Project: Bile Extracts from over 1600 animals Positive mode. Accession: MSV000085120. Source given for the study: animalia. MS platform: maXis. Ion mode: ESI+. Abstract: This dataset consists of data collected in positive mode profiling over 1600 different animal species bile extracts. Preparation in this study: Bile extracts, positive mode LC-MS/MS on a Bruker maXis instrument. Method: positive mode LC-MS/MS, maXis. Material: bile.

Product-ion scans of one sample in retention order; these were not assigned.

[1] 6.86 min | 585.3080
109.1061 = 7%; 123.1205 = 5%; 140.0713 = 6%; 184.0701 = 10%; 270.8039 = 5%; 274.0730 = 6%; 506.3504 = 6%; 534.3447 = 15%; 534.8298 = 19%; 585.3098 = 100%

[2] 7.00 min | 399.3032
163.0164 = 9%; 177.1593 = 4%; 184.0754 = 14%; 211.1448 = 5%; 257.1978 = 5%; 264.2384 = 4%; 313.2061 = 11%; 321.2081 = 6%; 331.2046 = 6%; 337.2006 = 7%; 339.2197 = 34%; 340.2281 = 8%; 357.2328 = 13%; 358.2121 = 7%; 358.2522 = 6%; 375.2197 = 4%; 397.3047 = 6%; 399.3083 = 100%

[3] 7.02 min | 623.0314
184.0718 = 8%; 269.9429 = 9%; 289.9506 = 10%; 290.9268 = 8%; 291.9384 = 9%; 331.9546 = 16%; 351.9600 = 9%; 393.9727 = 23%; 413.9809 = 17%; 415.9732 = 9%; 455.9835 = 19%; 457.9868 = 8%; 475.9991 = 20%; 477.9880 = 31%; 540.0052 = 96%; 541.0152 = 10%; 558.0148 = 31%; 623.0335 = 100%

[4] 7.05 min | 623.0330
125.9919 = 6%; 184.0756 = 6%; 289.9435 = 9%; 331.9530 = 15%; 351.9619 = 10%; 353.9457 = 6%; 393.9664 = 26%; 413.9747 = 14%; 415.9736 = 10%; 455.9848 = 20%; 457.9752 = 6%; 475.9950 = 18%; 477.9901 = 45%; 539.8948 = 5%; 540.0056 = 100%; 541.0084 = 8%; 558.0188 = 32%; 623.0320 = 86%

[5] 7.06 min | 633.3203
136.0403 = 9%; 184.0690 = 7%; 193.0636 = 4%; 240.2477 = 4%; 240.2662 = 3%; 242.0262 = 9%; 260.0419 = 10%; 262.0185 = 4%; 269.9662 = 3%; 270.0222 = 57%; 271.0288 = 9%; 272.0254 = 4%; 288.0313 = 100%; 289.0336 = 17%; 290.0233 = 4%; 316.0241 = 5%; 391.0531 = 5%; 633.3242 = 18%

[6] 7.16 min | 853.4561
146.9822 = 45%; 164.9882 = 7%; 184.0730 = 56%; 467.2625 = 5%; 506.3261 = 6%; 577.5219 = 10%; 599.4427 = 5%; 599.5100 = 11%; 600.5173 = 5%; 625.5078 = 7%; 723.4505 = 12%; 723.4954 = 15%; 724.4941 = 8%; 782.5805 = 17%; 783.5733 = 23%; 784.5801 = 7%; 834.6111 = 6%; 853.4624 = 100%

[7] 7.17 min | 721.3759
124.9996 = 3%; 137.1004 = 1%; 183.1251 = 1%; 184.0163 = 1%; 184.0752 = 25%; 185.0446 = 1%; 185.0832 = 2%; 247.2403 = 1%; 377.2015 = 1%; 506.3250 = 1%; 506.3549 = 1%; 577.4790 = 1%; 601.2942 = 1%; 601.4299 = 3%; 621.4446 = 1%; 622.4267 = 1%; 695.3412 = 1%; 721.3818 = 100%

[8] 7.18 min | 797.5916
146.9823 = 11%; 184.0728 = 100%; 185.0756 = 5%; 599.4978 = 4%; 613.5263 = 2%; 625.5154 = 3%; 655.5628 = 7%; 656.5518 = 2%; 723.4989 = 5%; 737.5080 = 5%; 738.5190 = 2%; 749.5139 = 6%; 750.5051 = 4%; 782.5685 = 10%; 783.5708 = 6%; 786.5959 = 3%; 787.5963 = 2%; 797.5953 = 3%

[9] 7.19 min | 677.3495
124.9968 = 2%; 177.1253 = 2%; 184.0730 = 33%; 185.0758 = 3%; 335.1404 = 2%; 356.9839 = 2%; 431.0590 = 2%; 557.4032 = 6%; 560.4691 = 2%; 562.1837 = 3%; 629.4086 = 2%; 656.2946 = 3%; 657.3123 = 2%; 674.2819 = 4%; 675.2971 = 2%; 677.3491 = 100%

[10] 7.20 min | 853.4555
146.9797 = 5%; 184.0693 = 7%; 185.0720 = 1%; 578.4670 = 1%; 599.4982 = 2%; 600.5052 = 1%; 625.5117 = 1%; 723.4882 = 2%; 724.4563 = 1%; 724.5056 = 1%; 725.5084 = 1%; 751.5230 = 1%; 752.5077 = 3%; 753.4963 = 2%; 782.5538 = 3%; 783.5583 = 2%; 784.5736 = 1%; 853.4556 = 100%

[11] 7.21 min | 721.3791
107.0830 = 1%; 146.9861 = 1%; 184.0708 = 18%; 185.0710 = 1%; 221.1400 = 1%; 462.3766 = 1%; 576.4695 = 1%; 577.5193 = 2%; 578.5143 = 1%; 579.5211 = 1%; 601.4166 = 3%; 602.3959 = 1%; 619.4533 = 1%; 620.4550 = 1%; 621.4262 = 1%; 639.3815 = 1%; 655.5182 = 1%; 721.3772 = 100%

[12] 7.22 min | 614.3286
110.0510 = 2%; 184.0729 = 12%; 221.9957 = 2%; 240.2686 = 3%; 261.1467 = 3%; 325.1701 = 2%; 349.2014 = 2%; 463.1947 = 2%; 482.2358 = 3%; 482.7578 = 3%; 563.3063 = 7%; 563.3547 = 28%; 563.8648 = 30%; 564.3604 = 10%; 564.8037 = 2%; 564.8545 = 3%; 565.3414 = 3%; 614.3288 = 100%

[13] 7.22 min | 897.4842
146.9819 = 1%; 184.0731 = 4%; 625.4978 = 1%; 749.4537 = 1%; 749.5148 = 1%; 782.5691 = 1%; 795.5497 = 1%; 796.5477 = 4%; 797.5464 = 2%; 798.5409 = 1%; 798.5629 = 1%; 808.5943 = 1%; 811.6151 = 1%; 832.5873 = 1%; 834.5469 = 1%; 834.6261 = 1%; 897.4816 = 100%

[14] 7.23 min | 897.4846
133.0887 = 1%; 146.9841 = 2%; 184.0737 = 3%; 603.5421 = 1%; 625.4835 = 1%; 765.4054 = 1%; 777.5264 = 1%; 782.5626 = 1%; 795.5011 = 1%; 795.5620 = 1%; 796.5396 = 4%; 797.5493 = 2%; 808.6003 = 1%; 811.6013 = 1%; 897.4848 = 100%

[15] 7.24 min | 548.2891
184.0735 = 3%; 189.1004 = 1%; 283.1488 = 2%; 337.1978 = 2%; 355.1936 = 1%; 478.3185 = 2%; 497.3185 = 30%; 497.4535 = 1%; 497.8173 = 8%; 498.2733 = 2%; 498.3241 = 6%; 498.8175 = 3%; 545.2960 = 2%; 545.4055 = 7%; 546.3043 = 1%; 546.3358 = 2%; 546.3942 = 3%; 548.2893 = 100%

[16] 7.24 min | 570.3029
109.0973 = 1%; 124.0756 = 1%; 125.0020 = 1%; 177.1024 = 2%; 184.0731 = 5%; 325.2119 = 2%; 333.1706 = 1%; 349.2078 = 1%; 428.1989 = 1%; 496.3210 = 1%; 504.7498 = 1%; 519.1859 = 1%; 519.2249 = 1%; 519.3305 = 22%; 519.8355 = 16%; 520.3236 = 4%; 568.3401 = 1%; 570.3027 = 100%

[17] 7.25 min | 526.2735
104.0910 = 2%; 177.1168 = 2%; 184.0688 = 9%; 325.2035 = 5%; 341.3046 = 4%; 353.1642 = 2%; 357.2343 = 3%; 378.2106 = 2%; 419.2501 = 3%; 466.3004 = 3%; 474.8885 = 2%; 475.2314 = 4%; 475.3064 = 36%; 475.7502 = 4%; 475.8073 = 25%; 476.3076 = 5%; 476.8074 = 3%; 526.2723 = 100%

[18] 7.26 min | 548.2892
104.1060 = 3%; 184.0770 = 9%; 333.1853 = 2%; 457.1173 = 2%; 457.1486 = 6%; 475.8135 = 3%; 478.3400 = 3%; 497.3201 = 27%; 497.8222 = 13%; 498.3282 = 6%; 498.8382 = 6%; 506.3608 = 5%; 509.2698 = 4%; 545.3433 = 4%; 545.4033 = 13%; 546.3207 = 3%; 546.3989 = 5%; 548.2873 = 100%

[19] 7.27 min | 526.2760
184.0654 = 23%; 185.0780 = 6%; 222.1523 = 6%; 287.1752 = 6%; 325.2101 = 7%; 358.2396 = 6%; 475.3038 = 40%; 475.7693 = 6%; 475.8210 = 18%; 476.2809 = 8%; 489.3828 = 6%; 524.3326 = 7%; 524.3839 = 7%; 524.4648 = 6%; 526.2719 = 100%

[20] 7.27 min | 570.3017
132.0916 = 4%; 184.0707 = 18%; 325.2236 = 5%; 334.1914 = 4%; 369.3592 = 4%; 510.8320 = 5%; 519.3369 = 29%; 519.7578 = 5%; 519.8333 = 10%; 520.3297 = 6%; 568.6276 = 4%; 570.3054 = 100%

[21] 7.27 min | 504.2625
133.0773 = 26%; 155.1380 = 25%; 184.0784 = 100%; 214.1703 = 24%; 288.1736 = 25%; 453.3006 = 66%; 454.2953 = 22%; 501.3776 = 88%; 502.3434 = 66%; 504.2594 = 87%

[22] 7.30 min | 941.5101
146.9804 = 7%; 184.0336 = 3%; 184.0715 = 15%; 599.5091 = 3%; 603.5391 = 3%; 625.5002 = 2%; 749.4902 = 3%; 750.5124 = 3%; 782.5708 = 3%; 806.5110 = 3%; 808.4969 = 4%; 808.5851 = 10%; 809.6052 = 5%; 810.5933 = 3%; 839.5638 = 4%; 840.5757 = 6%; 842.5711 = 2%; 941.5114 = 100%

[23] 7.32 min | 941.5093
146.9786 = 11%; 175.0920 = 3%; 184.0750 = 25%; 206.0422 = 3%; 603.5161 = 5%; 625.4706 = 4%; 625.5099 = 5%; 749.4882 = 6%; 750.5206 = 3%; 775.5130 = 3%; 782.5521 = 4%; 808.5251 = 5%; 808.5929 = 17%; 809.5916 = 7%; 810.5989 = 8%; 840.5176 = 4%; 840.5757 = 10%; 941.5096 = 100%

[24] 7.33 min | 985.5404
146.9816 = 12%; 184.0749 = 26%; 478.3065 = 5%; 600.4695 = 5%; 651.5486 = 5%; 721.4877 = 7%; 749.5006 = 5%; 782.5693 = 20%; 783.5647 = 13%; 808.5596 = 10%; 809.5069 = 4%; 809.5756 = 4%; 810.4391 = 6%; 810.5837 = 7%; 834.5447 = 4%; 883.5560 = 5%; 884.5870 = 8%; 985.5425 = 100%

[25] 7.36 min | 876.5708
146.9576 = 16%; 146.9833 = 81%; 184.0737 = 100%; 603.5312 = 36%; 604.5419 = 12%; 605.5306 = 13%; 625.5150 = 41%; 626.5242 = 23%; 627.5234 = 13%; 749.5206 = 34%; 750.5117 = 25%; 751.5129 = 17%; 795.5417 = 14%; 808.5778 = 70%; 809.4382 = 17%; 809.5883 = 37%; 810.5883 = 46%; 811.6135 = 13%

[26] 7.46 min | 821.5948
146.9826 = 11%; 184.0732 = 100%; 185.0744 = 11%; 625.5120 = 5%; 651.5323 = 7%; 652.5316 = 3%; 749.5135 = 8%; 750.4873 = 3%; 751.5419 = 4%; 773.5128 = 3%; 775.5419 = 3%; 776.5413 = 4%; 808.5350 = 6%; 808.5908 = 17%; 809.6042 = 4%; 810.6007 = 5%; 811.5900 = 3%; 821.5840 = 4%

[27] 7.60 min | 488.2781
135.0770 = 14%; 146.0958 = 18%; 147.1066 = 14%; 175.1488 = 17%; 188.1441 = 25%; 203.1374 = 11%; 203.1663 = 41%; 204.1475 = 9%; 204.1665 = 12%; 208.1307 = 24%; 255.0977 = 9%; 362.1699 = 11%; 400.1901 = 53%; 401.1939 = 13%; 432.2123 = 19%; 433.2219 = 10%; 456.2475 = 23%; 488.2711 = 100%

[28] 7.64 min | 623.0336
184.0748 = 9%; 287.9401 = 6%; 289.9434 = 7%; 331.9547 = 9%; 351.9598 = 10%; 352.9525 = 6%; 353.9584 = 7%; 393.9714 = 18%; 413.9777 = 11%; 415.9693 = 10%; 455.9833 = 21%; 457.9789 = 7%; 475.9950 = 17%; 477.9872 = 35%; 540.0056 = 100%; 541.0109 = 14%; 558.0207 = 23%; 623.0305 = 65%

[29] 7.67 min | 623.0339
125.9944 = 8%; 184.0720 = 16%; 331.9486 = 9%; 351.9505 = 9%; 393.9703 = 23%; 395.9672 = 7%; 413.9735 = 15%; 415.9700 = 16%; 455.9895 = 25%; 475.9957 = 27%; 477.9352 = 9%; 477.9868 = 33%; 478.9745 = 7%; 539.8969 = 6%; 540.0046 = 98%; 541.0048 = 14%; 558.0206 = 30%; 623.0310 = 100%

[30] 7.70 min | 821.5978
146.9805 = 16%; 184.0723 = 100%; 185.0763 = 7%; 625.5142 = 7%; 651.5338 = 9%; 652.5370 = 6%; 749.5131 = 6%; 750.5121 = 4%; 751.5242 = 4%; 773.5217 = 3%; 775.5272 = 7%; 776.5416 = 7%; 808.5814 = 19%; 809.5320 = 5%; 809.5942 = 8%; 810.5747 = 5%; 811.5826 = 3%; 812.6118 = 4%

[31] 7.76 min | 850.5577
146.9823 = 57%; 184.0712 = 100%; 185.0518 = 7%; 185.0776 = 14%; 265.2429 = 9%; 577.5124 = 15%; 599.4981 = 29%; 600.4695 = 9%; 600.5153 = 17%; 601.4317 = 8%; 651.5125 = 7%; 723.4924 = 32%; 724.4924 = 18%; 780.5609 = 7%; 782.4188 = 7%; 782.5579 = 53%; 783.5854 = 28%; 784.5652 = 10%

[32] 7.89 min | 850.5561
146.9258 = 7%; 146.9827 = 52%; 164.9972 = 7%; 184.0742 = 100%; 577.5106 = 18%; 578.5279 = 6%; 579.5250 = 7%; 599.4207 = 8%; 599.4990 = 23%; 664.5106 = 7%; 723.4929 = 30%; 724.4921 = 17%; 782.4796 = 6%; 782.5649 = 66%; 783.4840 = 7%; 783.5705 = 33%; 784.5731 = 10%; 848.6092 = 8%

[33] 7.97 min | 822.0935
146.9832 = 30%; 184.0736 = 100%; 625.5148 = 10%; 627.5356 = 5%; 651.5303 = 8%; 652.5368 = 5%; 749.5115 = 11%; 750.5242 = 8%; 751.5209 = 6%; 775.5334 = 11%; 776.5302 = 6%; 808.5798 = 25%; 809.5941 = 12%; 810.6000 = 9%; 811.6229 = 5%; 812.6251 = 5%; 813.6231 = 4%; 820.5697 = 5%

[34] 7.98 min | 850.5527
146.9812 = 54%; 162.9594 = 14%; 164.9891 = 8%; 184.0720 = 100%; 577.5172 = 23%; 599.4343 = 9%; 599.5104 = 25%; 601.5062 = 10%; 663.4862 = 8%; 663.5273 = 12%; 723.4883 = 39%; 724.5029 = 16%; 780.5391 = 9%; 782.5751 = 50%; 783.5573 = 17%; 783.6091 = 10%; 789.5405 = 9%; 847.6003 = 8%

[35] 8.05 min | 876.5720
146.9828 = 100%; 164.9937 = 9%; 184.0720 = 44%; 469.2762 = 8%; 603.5305 = 16%; 604.5339 = 14%; 625.5185 = 46%; 626.5150 = 29%; 749.4072 = 9%; 749.5087 = 66%; 750.4581 = 8%; 750.5296 = 31%; 751.5228 = 17%; 808.4659 = 10%; 808.5796 = 75%; 809.5792 = 39%; 810.5936 = 24%; 811.5958 = 15%

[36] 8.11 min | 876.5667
146.9826 = 70%; 164.9911 = 10%; 184.0726 = 52%; 603.5353 = 24%; 625.5232 = 46%; 626.5240 = 22%; 627.5159 = 13%; 628.5419 = 8%; 749.4493 = 23%; 749.5126 = 50%; 750.4323 = 8%; 750.5184 = 23%; 751.5225 = 18%; 808.5779 = 100%; 809.5110 = 7%; 809.5897 = 36%; 810.5839 = 30%; 811.5947 = 17%

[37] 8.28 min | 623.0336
184.0674 = 8%; 248.9865 = 7%; 291.9418 = 7%; 331.9538 = 18%; 351.9487 = 8%; 393.9684 = 17%; 413.9836 = 24%; 415.9562 = 9%; 415.9832 = 9%; 455.9786 = 22%; 457.9715 = 9%; 475.9911 = 21%; 477.9863 = 39%; 539.8879 = 8%; 540.0071 = 100%; 541.0024 = 12%; 558.0168 = 35%; 623.0334 = 77%

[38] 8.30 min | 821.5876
146.9818 = 26%; 184.0724 = 100%; 185.0769 = 6%; 625.5115 = 10%; 639.5403 = 7%; 651.5328 = 14%; 652.5304 = 8%; 749.5073 = 12%; 750.5090 = 6%; 763.5236 = 7%; 775.5220 = 17%; 776.5029 = 8%; 776.5303 = 7%; 808.5761 = 38%; 809.5804 = 22%; 810.5336 = 6%; 810.5957 = 15%; 812.6051 = 12%

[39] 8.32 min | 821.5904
146.9818 = 37%; 184.0718 = 100%; 185.0757 = 10%; 625.5156 = 16%; 626.5152 = 6%; 651.5352 = 13%; 652.5333 = 7%; 749.5053 = 12%; 750.5219 = 7%; 751.5293 = 6%; 775.5217 = 21%; 776.5288 = 10%; 808.4755 = 6%; 808.5828 = 41%; 809.5878 = 18%; 810.5947 = 15%; 811.5958 = 7%; 812.6222 = 8%

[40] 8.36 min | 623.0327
331.9348 = 11%; 331.9543 = 12%; 351.9581 = 8%; 353.9492 = 12%; 354.9501 = 10%; 393.9680 = 22%; 411.9840 = 9%; 413.9771 = 19%; 415.9758 = 12%; 455.9843 = 20%; 457.9892 = 8%; 476.0002 = 25%; 477.9857 = 45%; 539.9234 = 15%; 540.0055 = 100%; 541.0037 = 15%; 558.0202 = 31%; 623.0315 = 97%

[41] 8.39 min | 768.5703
120.9619 = 12%; 125.0035 = 5%; 146.9827 = 49%; 164.0061 = 32%; 184.0722 = 100%; 563.5377 = 9%; 565.5212 = 5%; 587.5039 = 7%; 605.5479 = 9%; 627.5389 = 20%; 628.5081 = 6%; 629.5529 = 9%; 709.5023 = 12%; 710.5208 = 6%; 711.4935 = 5%; 712.4836 = 5%; 726.5233 = 6%; 765.5565 = 5%

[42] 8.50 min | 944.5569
146.9819 = 66%; 164.9966 = 7%; 184.0732 = 17%; 603.5112 = 10%; 604.5428 = 11%; 625.4370 = 10%; 625.4872 = 19%; 625.5201 = 37%; 626.5099 = 10%; 627.4987 = 8%; 749.4927 = 27%; 750.5071 = 21%; 751.5014 = 8%; 808.5806 = 100%; 809.4593 = 8%; 809.5850 = 34%; 810.5983 = 19%; 811.6006 = 11%

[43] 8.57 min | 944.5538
146.9818 = 97%; 184.0685 = 12%; 603.5405 = 29%; 625.5142 = 50%; 626.4711 = 10%; 626.5312 = 24%; 627.5209 = 18%; 749.4615 = 25%; 749.5099 = 48%; 750.4272 = 14%; 750.5197 = 30%; 808.4636 = 16%; 808.5894 = 100%; 809.5037 = 20%; 809.5858 = 63%; 810.5204 = 17%; 810.5898 = 37%; 835.6107 = 10%

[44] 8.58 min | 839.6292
146.9824 = 29%; 147.9867 = 2%; 148.9885 = 2%; 164.9907 = 2%; 184.0732 = 100%; 185.0786 = 7%; 630.5568 = 5%; 631.5611 = 3%; 651.5156 = 3%; 651.5392 = 3%; 652.5374 = 14%; 653.5391 = 9%; 654.5456 = 2%; 776.5270 = 9%; 777.5297 = 5%; 835.6057 = 9%; 836.6053 = 6%; 837.6095 = 3%

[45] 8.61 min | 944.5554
146.9578 = 6%; 146.9818 = 26%; 184.0703 = 9%; 603.5284 = 9%; 625.5208 = 27%; 626.5081 = 10%; 749.5091 = 35%; 750.5024 = 18%; 751.5416 = 7%; 808.5858 = 70%; 809.5748 = 26%; 810.5933 = 22%; 811.6030 = 8%; 834.6198 = 7%; 939.5917 = 8%; 940.6036 = 100%; 941.5989 = 77%; 942.6060 = 24%

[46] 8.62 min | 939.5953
146.9827 = 6%; 184.0773 = 4%; 524.2899 = 2%; 603.5063 = 2%; 625.4508 = 2%; 625.5083 = 3%; 627.5280 = 2%; 749.5100 = 4%; 782.4852 = 2%; 783.5734 = 2%; 796.5886 = 2%; 808.5797 = 10%; 809.6057 = 2%; 812.5905 = 2%; 834.5966 = 2%; 835.6146 = 2%; 937.5663 = 3%; 939.5978 = 100%

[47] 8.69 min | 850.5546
146.9811 = 100%; 164.9976 = 8%; 184.0719 = 63%; 577.5117 = 17%; 599.4885 = 29%; 600.5052 = 21%; 651.5002 = 13%; 678.5333 = 9%; 723.3875 = 7%; 723.4354 = 14%; 723.4973 = 37%; 724.4893 = 15%; 725.4974 = 9%; 782.5590 = 56%; 783.5170 = 11%; 783.5770 = 16%; 784.5546 = 10%; 834.6060 = 10%

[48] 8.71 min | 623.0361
125.9784 = 7%; 274.9319 = 8%; 290.9270 = 7%; 331.9573 = 16%; 353.9605 = 9%; 373.9563 = 10%; 393.9727 = 20%; 413.9857 = 10%; 415.9776 = 14%; 455.9962 = 22%; 457.9676 = 8%; 475.9911 = 20%; 477.9892 = 32%; 540.0065 = 100%; 540.9879 = 8%; 558.0142 = 32%; 559.0243 = 7%; 623.0321 = 74%

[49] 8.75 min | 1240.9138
775.5056 = 12%; 782.5604 = 23%; 783.5596 = 8%; 796.5798 = 12%; 797.5778 = 8%; 808.4508 = 8%; 808.5811 = 64%; 809.5818 = 29%; 810.5939 = 23%; 811.5863 = 10%; 832.5964 = 8%; 834.6024 = 100%; 835.6001 = 45%; 836.5992 = 17%; 860.5779 = 8%; 860.6230 = 9%; 861.6192 = 11%; 902.5919 = 10%

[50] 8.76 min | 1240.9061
775.5322 = 14%; 782.5677 = 23%; 783.5767 = 14%; 796.5852 = 18%; 797.6021 = 11%; 808.5031 = 14%; 808.5883 = 67%; 809.5153 = 13%; 809.5939 = 35%; 810.6005 = 23%; 811.6064 = 12%; 832.5883 = 15%; 834.5939 = 100%; 835.6074 = 91%; 836.5403 = 10%; 836.6053 = 22%; 860.6149 = 24%; 861.6042 = 23%

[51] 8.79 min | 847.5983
146.9798 = 20%; 184.0772 = 60%; 651.5239 = 9%; 663.5013 = 12%; 723.4911 = 21%; 724.5038 = 14%; 775.5400 = 9%; 780.5616 = 11%; 781.5685 = 10%; 782.5750 = 100%; 783.5674 = 41%; 801.5417 = 9%; 808.5861 = 10%; 834.5964 = 23%; 835.6066 = 11%; 844.5740 = 12%; 845.5492 = 11%; 847.5982 = 17%

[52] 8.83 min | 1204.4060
146.9789 = 19%; 184.0729 = 100%; 185.0755 = 10%; 625.5117 = 11%; 749.5002 = 27%; 751.5098 = 10%; 775.5310 = 17%; 782.5649 = 35%; 783.5704 = 17%; 796.5609 = 11%; 808.5822 = 81%; 809.5063 = 14%; 809.5771 = 41%; 810.5981 = 37%; 811.5884 = 15%; 812.6177 = 15%; 834.6036 = 53%; 835.6110 = 19%

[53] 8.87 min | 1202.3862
146.9818 = 35%; 184.0373 = 14%; 184.0719 = 100%; 723.4891 = 15%; 749.5119 = 18%; 775.5356 = 16%; 782.5021 = 13%; 782.5638 = 39%; 783.5518 = 18%; 786.6032 = 15%; 808.5835 = 98%; 809.5869 = 42%; 810.5983 = 36%; 811.6060 = 16%; 812.6302 = 21%; 834.5956 = 60%; 835.5955 = 30%; 836.5928 = 12%

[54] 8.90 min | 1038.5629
146.9831 = 28%; 164.9882 = 9%; 184.0774 = 12%; 625.5213 = 13%; 651.5276 = 19%; 652.5240 = 15%; 773.4834 = 9%; 775.5081 = 30%; 775.5435 = 26%; 776.5381 = 14%; 782.5881 = 9%; 808.5867 = 19%; 809.5876 = 12%; 810.5950 = 8%; 832.5947 = 13%; 834.6029 = 100%; 835.5956 = 36%; 836.6082 = 15%

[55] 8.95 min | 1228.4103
146.9795 = 20%; 184.0733 = 52%; 625.5083 = 20%; 651.5338 = 12%; 749.5093 = 16%; 775.5244 = 31%; 782.5463 = 15%; 783.5678 = 14%; 808.5705 = 59%; 809.5798 = 44%; 810.6001 = 15%; 811.5643 = 14%; 812.6016 = 16%; 834.4890 = 14%; 834.6003 = 100%; 835.6017 = 48%; 836.6005 = 20%; 861.6223 = 15%

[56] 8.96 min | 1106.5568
146.9799 = 21%; 601.5037 = 8%; 651.5480 = 17%; 749.4381 = 7%; 749.5352 = 11%; 775.5334 = 24%; 776.5248 = 8%; 782.5358 = 12%; 808.5763 = 27%; 809.5955 = 14%; 810.5916 = 11%; 833.6024 = 8%; 834.4827 = 12%; 834.5930 = 100%; 835.5447 = 17%; 835.6177 = 44%; 836.5994 = 16%; 903.5877 = 7%

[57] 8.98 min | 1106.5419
146.9797 = 7%; 651.5551 = 8%; 775.5033 = 15%; 776.5043 = 12%; 776.5466 = 10%; 782.5645 = 14%; 796.5992 = 18%; 808.5653 = 30%; 809.5665 = 7%; 810.5991 = 12%; 811.5803 = 8%; 832.6052 = 8%; 833.6496 = 9%; 834.4959 = 16%; 834.5927 = 100%; 835.6100 = 45%; 836.5993 = 14%; 860.6187 = 9%

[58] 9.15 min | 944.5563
146.9813 = 100%; 421.2362 = 11%; 469.2560 = 8%; 603.5272 = 16%; 625.5060 = 44%; 626.5060 = 16%; 627.5233 = 16%; 749.4413 = 13%; 749.5058 = 51%; 750.5020 = 45%; 751.5236 = 24%; 775.5093 = 8%; 808.4565 = 11%; 808.5800 = 86%; 809.5825 = 45%; 810.5965 = 44%; 811.6032 = 17%; 834.6008 = 11%

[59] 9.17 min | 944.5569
146.9797 = 79%; 164.9907 = 14%; 603.5371 = 16%; 625.4597 = 10%; 625.5093 = 35%; 626.5185 = 14%; 627.5315 = 10%; 651.5118 = 9%; 749.4974 = 32%; 750.5144 = 20%; 751.5171 = 11%; 808.5062 = 16%; 808.5804 = 100%; 809.4965 = 15%; 809.5756 = 67%; 810.5946 = 29%; 811.5975 = 17%; 834.5963 = 11%

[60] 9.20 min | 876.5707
146.9801 = 100%; 270.9826 = 11%; 465.2432 = 10%; 603.5275 = 19%; 604.5363 = 14%; 605.5493 = 10%; 625.5277 = 42%; 626.5035 = 17%; 627.5105 = 17%; 628.5458 = 12%; 749.5184 = 54%; 750.5010 = 24%; 751.5286 = 20%; 808.4003 = 8%; 808.5781 = 92%; 809.5877 = 30%; 810.6025 = 29%; 811.6160 = 10%

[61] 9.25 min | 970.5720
146.9828 = 52%; 226.9525 = 11%; 437.2002 = 9%; 625.5059 = 11%; 630.5516 = 10%; 651.5347 = 58%; 652.5292 = 28%; 773.5064 = 9%; 775.5247 = 49%; 776.5259 = 29%; 832.5457 = 10%; 832.5985 = 13%; 833.6017 = 10%; 834.4470 = 10%; 834.5977 = 100%; 835.6003 = 62%; 836.6093 = 24%; 860.6093 = 11%

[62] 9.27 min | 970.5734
146.9804 = 63%; 164.9875 = 10%; 200.9548 = 14%; 226.9499 = 22%; 651.4452 = 14%; 651.5340 = 53%; 652.5282 = 27%; 775.4649 = 16%; 775.5285 = 57%; 776.4985 = 21%; 776.5347 = 27%; 808.5637 = 14%; 833.6023 = 11%; 834.6019 = 100%; 835.4385 = 12%; 835.5210 = 15%; 835.5841 = 43%; 836.6078 = 17%

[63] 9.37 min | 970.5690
146.9807 = 30%; 158.9632 = 22%; 226.9510 = 100%; 228.9482 = 7%; 294.9371 = 10%; 362.9259 = 10%; 430.9112 = 10%; 437.1943 = 11%; 649.5068 = 7%; 651.5239 = 22%; 652.5302 = 19%; 775.4812 = 15%; 775.5274 = 19%; 776.4797 = 12%; 776.5331 = 9%; 834.5939 = 72%; 835.6101 = 33%; 836.6155 = 8%

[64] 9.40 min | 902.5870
146.9840 = 74%; 158.9664 = 27%; 164.9928 = 10%; 226.9525 = 100%; 629.5534 = 20%; 630.5539 = 9%; 651.5281 = 47%; 652.4334 = 8%; 652.5217 = 20%; 775.4536 = 16%; 775.5231 = 31%; 776.5146 = 23%; 833.6039 = 13%; 834.4515 = 8%; 834.5933 = 81%; 835.5949 = 37%; 836.5746 = 9%; 836.6166 = 12%

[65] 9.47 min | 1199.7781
184.0493 = 1%; 226.9357 = 1%; 564.2254 = 1%; 729.3126 = 1%; 732.4081 = 2%; 782.5385 = 1%; 787.3742 = 1%; 808.5837 = 1%; 810.6003 = 1%; 860.5313 = 1%; 860.6281 = 1%; 861.5935 = 1%; 921.5841 = 1%; 1197.5980 = 1%; 1197.7554 = 8%; 1199.7745 = 100%

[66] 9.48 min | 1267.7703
776.4056 = 4%; 810.6012 = 5%; 834.6058 = 6%; 1199.5292 = 5%; 1199.5930 = 9%; 1199.7751 = 100%; 1200.6448 = 10%; 1200.7881 = 76%; 1201.7848 = 33%; 1202.7894 = 7%

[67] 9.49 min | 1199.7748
226.9440 = 3%; 512.9424 = 2%; 611.5384 = 2%; 625.5106 = 2%; 677.5609 = 2%; 782.5852 = 4%; 783.5699 = 2%; 808.5643 = 4%; 834.6003 = 3%; 835.6143 = 2%; 837.6129 = 3%; 858.5715 = 2%; 860.5906 = 3%; 876.5508 = 2%; 928.5728 = 2%; 931.5165 = 2%; 1197.7443 = 8%; 1199.7758 = 100%

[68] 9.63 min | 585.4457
135.0025 = 8%; 176.0643 = 5%; 200.9418 = 12%; 244.9335 = 4%; 244.9741 = 7%; 294.9345 = 4%; 324.8902 = 4%; 333.1712 = 5%; 432.9826 = 5%; 529.3890 = 7%; 530.3594 = 6%; 583.4828 = 8%; 585.4474 = 100%

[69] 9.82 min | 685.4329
685.4333 = 100%

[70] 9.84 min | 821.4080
146.9783 = 4%; 162.0994 = 2%; 184.0735 = 4%; 216.9246 = 3%; 226.9544 = 4%; 270.9735 = 2%; 559.5212 = 1%; 639.5259 = 2%; 641.5437 = 2%; 652.5447 = 1%; 685.2482 = 1%; 685.3270 = 7%; 685.4353 = 100%; 686.3184 = 3%; 686.4400 = 41%; 687.3425 = 2%; 687.4404 = 12%; 766.5320 = 2%

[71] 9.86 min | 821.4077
100.1082 = 4%; 146.9822 = 16%; 158.9596 = 3%; 184.0722 = 11%; 218.9193 = 3%; 226.9328 = 3%; 226.9539 = 5%; 270.9751 = 4%; 336.9261 = 4%; 559.5311 = 3%; 640.4640 = 3%; 685.2567 = 6%; 685.4313 = 100%; 686.3301 = 4%; 686.4296 = 46%; 687.4411 = 12%; 763.5070 = 4%; 764.5182 = 3%

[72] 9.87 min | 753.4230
134.9993 = 4%; 184.0693 = 5%; 200.9557 = 3%; 216.9232 = 8%; 226.9527 = 17%; 242.9679 = 4%; 244.9702 = 3%; 270.9709 = 6%; 316.8788 = 4%; 342.0065 = 4%; 416.7950 = 3%; 553.4444 = 6%; 607.3727 = 5%; 685.4302 = 100%; 686.4347 = 45%; 687.3526 = 6%; 687.4266 = 10%; 709.3892 = 6%

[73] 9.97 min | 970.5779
146.9819 = 47%; 226.9540 = 53%; 362.9305 = 24%; 430.8630 = 12%; 430.9016 = 23%; 540.4263 = 14%; 629.5447 = 11%; 651.4954 = 12%; 651.5414 = 31%; 652.5232 = 18%; 775.4641 = 19%; 775.5244 = 56%; 776.5262 = 22%; 834.4645 = 12%; 834.5977 = 100%; 835.5254 = 11%; 835.6024 = 38%; 836.6077 = 14%

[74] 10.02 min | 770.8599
109.1014 = 7%; 120.9635 = 5%; 146.9811 = 7%; 158.9653 = 19%; 159.9750 = 4%; 164.0095 = 13%; 184.0735 = 52%; 226.9523 = 100%; 227.9463 = 4%; 228.9604 = 5%; 270.9686 = 4%; 294.9345 = 10%; 362.9286 = 21%; 371.0552 = 4%; 605.5568 = 7%; 627.5358 = 6%; 725.4776 = 5%; 768.4868 = 6%
